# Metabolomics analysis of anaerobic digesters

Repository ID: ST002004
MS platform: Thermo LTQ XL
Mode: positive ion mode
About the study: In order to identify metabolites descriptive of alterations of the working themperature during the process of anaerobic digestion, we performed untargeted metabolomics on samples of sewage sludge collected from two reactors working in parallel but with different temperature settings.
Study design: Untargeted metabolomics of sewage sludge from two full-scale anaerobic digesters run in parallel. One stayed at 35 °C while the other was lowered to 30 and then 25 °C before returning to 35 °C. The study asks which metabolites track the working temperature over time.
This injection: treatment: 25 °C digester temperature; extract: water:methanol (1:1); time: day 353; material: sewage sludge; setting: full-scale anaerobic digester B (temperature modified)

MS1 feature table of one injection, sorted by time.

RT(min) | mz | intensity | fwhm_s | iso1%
10.85 | 269.006 | 9.5e4 | 33 | -
10.85 | 104.743 | 1.5e4 | 8 | -
10.87 | 426.987 | 3.6e4 | 56 | -
10.87 | 186.975 | 3.1e4 | 28 | -
10.87 | 308.087 | 2.9e4 | 24 | -
10.87 | 408.960 | 2.9e4 | 35 | -
10.87 | 194.671 | 1.8e4 | 25 | -
10.87 | 64.022 | 1.2e4 | 8 | -
10.88 | 90.976 | 2.4e4 | 16 | -
10.88 | 105.242 | 1.4e4 | 17 | -
10.90 | 104.997 | 1.1e5 | 4 | -
10.91 | 450.649 | 3.1e4 | 13 | -
10.93 | 164.920 | 1.8e5 | 8 | -
10.93 | 142.938 | 1.6e5 | 10 | -
10.93 | 269.012 | 3.9e4 | 9 | -
10.93 | 574.934 | 2.3e4 | 10 | -
10.93 | 204.967 | 1.8e4 | 7 | -
10.94 | 246.923 | 1.3e5 | 14 | -
10.94 | 410.930 | 3.9e4 | 12 | -
10.94 | 492.932 | 3.0e4 | 13 | -
10.94 | 123.091 | 1.7e4 | 7 | -
10.94 | 51.116 | 1.4e4 | 8 | -
10.96 | 328.927 | 6.5e4 | 15 | -
10.96 | 186.979 | 2.7e4 | 30 | -
10.96 | 165.017 | 2.1e4 | 6 | -
10.96 | 432.982 | 1.3e4 | 17 | -
10.97 | 104.990 | 3.1e5 | 8 | -
10.97 | 64.015 | 1.3e5 | 6 | -
10.98 | 374.963 | 2.5e4 | 30 | -
10.98 | 269.011 | 2.2e4 | 12 | -
11.00 | 104.961 | 6.7e4 | 21 | -
11.00 | 166.016 | 6.0e4 | 14 | -
11.00 | 292.959 | 3.7e4 | 55 | -
11.00 | 82.945 | 2.9e4 | 27 | -
11.00 | 414.077 | 2.0e4 | 10 | -
11.00 | 180.987 | 1.8e4 | 9 | -
11.01 | 105.007 | 4.6e4 | 8 | -
11.01 | 105.012 | 1.3e4 | 9 | -
11.03 | 60.044 | 2.2e5 | 8 | -
11.03 | 244.954 | 1.1e5 | 56 | -
